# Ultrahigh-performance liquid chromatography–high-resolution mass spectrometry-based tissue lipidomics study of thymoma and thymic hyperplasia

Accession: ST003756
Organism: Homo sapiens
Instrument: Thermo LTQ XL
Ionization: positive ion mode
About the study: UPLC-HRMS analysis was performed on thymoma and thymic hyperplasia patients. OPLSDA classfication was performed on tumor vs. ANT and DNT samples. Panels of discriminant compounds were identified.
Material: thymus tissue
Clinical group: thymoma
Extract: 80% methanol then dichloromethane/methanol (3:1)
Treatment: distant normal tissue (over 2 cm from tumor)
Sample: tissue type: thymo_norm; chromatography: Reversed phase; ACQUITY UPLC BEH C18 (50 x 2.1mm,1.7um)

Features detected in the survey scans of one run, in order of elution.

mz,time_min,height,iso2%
900.682,17.03,2.3e4,-
956.861,17.03,2.0e4,-
901.710,17.03,1.8e4,-
856.774,17.03,1.7e4,-
848.852,17.03,1.6e4,-
876.856,17.03,1.3e4,-
198.640,17.03,1.2e4,-
883.769,17.03,1.2e4,-
113.070,17.03,1.1e4,-
196.847,17.03,9.4e3,-
853.724,17.05,3.6e4,-
921.726,17.05,3.3e4,-
848.741,17.05,2.3e4,-
432.237,17.05,1.0e4,-
823.781,17.06,9.8e3,-
818.721,17.06,8.4e3,-
113.107,17.06,7.4e3,-
954.845,17.08,6.3e4,-
897.773,17.08,6.7e3,-
978.845,17.08,5.9e3,-
228.990,17.08,5.9e3,-
516.423,17.08,5.6e3,-
871.756,17.08,3.9e3,-
812.759,17.09,3.1e4,-
980.860,17.09,1.1e4,-
158.081,17.09,9.5e3,-
203.052,17.09,4.1e3,-
867.740,17.12,1.3e4,-
176.106,17.12,5.9e3,-
151.096,17.12,4.5e3,-
767.693,17.12,3.4e3,-
281.117,17.12,3.3e3,-
180.080,17.12,3.2e3,-
642.601,17.12,3.2e3,-
914.813,17.14,5.6e4,-
221.060,17.14,3.6e4,-
942.845,17.14,1.6e4,-
841.724,17.14,1.2e4,-
893.753,17.14,9.8e3,-
792.704,17.14,6.6e3,-
815.708,17.14,6.6e3,-
359.370,17.14,4.9e3,-
102.130,17.14,4.7e3,-
857.697,17.14,4.6e3,-
982.864,17.14,4.0e3,-
152.070,17.14,3.5e3,-
416.371,17.14,3.4e3,-
762.768,17.14,3.3e3,-
598.574,17.14,3.2e3,-
324.216,17.16,5.5e4,-
829.723,17.16,9.7e3,-
522.594,17.16,7.0e3,-
250.971,17.16,6.9e3,-
143.154,17.16,5.7e3,-
870.751,17.16,5.7e3,-
806.757,17.16,4.5e3,-
201.008,17.16,4.2e3,-
244.191,17.16,4.2e3,-
464.371,17.16,4.1e3,-
118.141,17.16,4.0e3,-
494.565,17.16,3.5e3,-
352.247,17.16,3.5e3,-
120.044,17.16,3.5e3,-
109.075,17.16,3.3e3,-
436.341,17.17,4.0e4,-
130.122,17.17,4.7e3,-
172.096,17.17,3.8e3,-
647.457,17.17,3.5e3,-
133.105,17.19,6.7e3,-
940.834,17.20,4.5e3,-
118.122,17.22,5.4e3,-
331.339,17.22,3.3e3,-
876.711,17.24,3.3e4,-
196.763,17.24,2.7e4,-
876.875,17.24,2.7e4,-
902.725,17.24,1.9e4,-
902.895,17.24,1.8e4,57
902.916,17.24,1.7e4,57
103.316,17.24,1.4e4,-
198.652,17.24,1.1e4,-
100.761,17.24,9.1e3,-
934.859,17.24,6.0e3,-
103.205,17.25,3.6e4,-
877.740,17.25,2.2e4,-
877.959,17.25,1.4e4,-
920.824,17.25,1.0e4,-
961.894,17.25,7.8e3,-
265.195,17.25,6.5e3,-
219.328,17.25,5.5e3,-
315.329,17.25,5.0e3,-
877.766,17.27,5.8e4,-
956.860,17.27,5.7e4,-
897.728,17.27,3.6e4,20
219.203,17.27,2.4e4,-
198.649,17.27,2.0e4,-
225.707,17.27,1.7e4,-
219.454,17.27,1.4e4,-
903.884,17.27,1.3e4,-
429.196,17.27,1.2e4,-
618.041,17.27,8.6e3,-
225.957,17.27,8.0e3,-
212.699,17.27,7.7e3,-
877.054,17.27,7.5e3,-
877.114,17.27,6.8e3,-
987.911,17.27,5.9e3,-
958.839,17.27,5.6e3,-
280.096,17.27,5.4e3,-
933.784,17.27,5.2e3,-
190.756,17.27,5.2e3,-
894.807,17.27,4.4e3,-
945.834,17.27,4.2e3,-
103.540,17.28,4.2e4,-
855.740,17.28,3.4e4,18
196.769,17.28,3.1e4,-
879.837,17.28,2.1e4,-
151.061,17.28,1.5e4,-
954.826,17.28,1.4e4,-
877.703,17.28,1.3e4,-
953.825,17.28,1.3e4,-
871.714,17.28,1.2e4,-
947.842,17.28,1.1e4,-
965.691,17.28,1.1e4,-
604.501,17.28,7.7e3,-
577.482,17.28,7.6e3,-
603.497,17.28,6.8e3,-
198.637,17.28,3.9e3,-
923.742,17.30,2.9e4,21
196.767,17.30,2.6e4,-
198.644,17.30,1.8e4,-
273.493,17.30,1.7e4,-
858.789,17.30,1.6e4,52
876.941,17.30,1.5e4,-
881.821,17.30,1.1e4,-
902.963,17.30,9.9e3,-
946.839,17.30,8.5e3,-
318.300,17.30,6.1e3,-
180.101,17.30,4.4e3,-
524.486,17.30,4.2e3,-
150.112,17.30,3.2e3,-
832.774,17.31,1.2e4,-
986.909,17.31,7.9e3,-
502.290,17.31,5.8e3,-
374.362,17.31,3.8e3,-
320.974,17.31,3.2e3,-
884.803,17.33,6.9e3,-
876.727,17.34,6.8e3,-
224.956,17.34,3.5e3,-
829.724,17.36,8.6e3,-
852.823,17.36,6.8e3,-
886.820,17.36,5.3e3,-
844.741,17.36,4.8e3,-
784.751,17.36,4.7e3,-
870.764,17.36,4.6e3,-
819.723,17.36,3.4e3,-
123.091,17.36,3.4e3,-
860.805,17.37,8.5e3,-
897.772,17.37,5.1e3,-
186.112,17.37,3.1e3,-
916.830,17.39,4.3e4,-
895.770,17.39,1.0e4,-
478.291,17.39,8.2e3,-
982.875,17.39,7.0e3,-
942.845,17.39,4.5e3,-
843.739,17.39,4.1e3,-
888.832,17.39,3.2e3,-
834.790,17.41,8.5e3,-
869.755,17.41,6.7e3,-
944.861,17.42,1.5e4,-
808.773,17.44,4.7e3,-
220.039,17.44,4.3e3,-
700.526,17.44,3.1e3,-
835.793,17.46,5.9e3,-
624.627,17.46,3.1e3,-
100.650,17.49,5.6e4,-
935.801,17.49,7.7e3,-
958.877,17.51,6.5e4,18
904.806,17.51,2.2e4,-
103.429,17.51,2.1e4,-
103.540,17.51,7.8e3,-
932.904,17.51,3.9e3,-
909.785,17.52,5.8e4,19
196.763,17.52,1.3e4,-
198.653,17.52,7.4e3,-
948.855,17.52,5.2e3,-
496.338,17.52,3.3e3,-
100.762,17.54,5.1e4,-
103.653,17.54,4.8e4,-
883.770,17.54,3.7e4,15
103.764,17.54,2.6e4,-
925.758,17.54,1.7e4,21
100.873,17.54,1.3e4,-
899.743,17.54,1.1e4,-
879.848,17.54,7.5e3,-
198.651,17.54,7.4e3,-
794.600,17.54,5.5e3,-
226.211,17.54,4.9e3,-
984.893,17.54,4.7e3,-
988.924,17.54,4.6e3,-
143.154,17.54,3.9e3,-
618.045,17.54,3.7e3,-
205.074,17.54,3.1e3,-
960.895,17.56,1.1e4,32
429.199,17.56,5.4e3,-
854.806,17.57,4.6e4,-
857.753,17.57,1.2e4,-
880.848,17.57,1.1e4,-
860.804,17.57,8.1e3,-
876.778,17.57,4.2e3,-
852.776,17.57,4.1e3,-
198.659,17.57,3.6e3,-
786.768,17.59,5.3e3,-
502.290,17.59,5.1e3,-
752.557,17.59,3.8e3,-
196.764,17.60,1.1e4,-
429.190,17.60,4.2e3,-
873.728,17.60,4.1e3,-
117.138,17.64,6.4e4,-
888.834,17.64,5.4e3,-
920.861,17.65,1.4e4,-
478.291,17.65,6.5e3,-
728.556,17.65,4.9e3,-
892.830,17.67,3.9e4,-
918.845,17.67,2.2e4,-
836.804,17.67,6.1e3,-
890.848,17.67,4.3e3,-
862.819,17.69,8.8e3,-
218.211,17.72,3.4e3,-
806.793,17.72,3.4e3,-
897.769,17.74,3.5e3,-
161.070,17.74,3.4e3,-
281.165,17.74,3.3e3,-
960.892,17.77,3.0e4,-
959.879,17.77,1.1e4,-
986.909,17.77,7.4e3,-
937.817,17.77,3.6e3,-
100.762,17.81,2.6e4,-
100.874,17.81,1.4e4,-
911.800,17.81,1.3e4,32
103.877,17.81,5.9e3,-
927.775,17.81,4.8e3,-
885.785,17.82,8.4e3,-
121.127,17.82,3.8e3,-
930.918,17.89,3.2e3,-
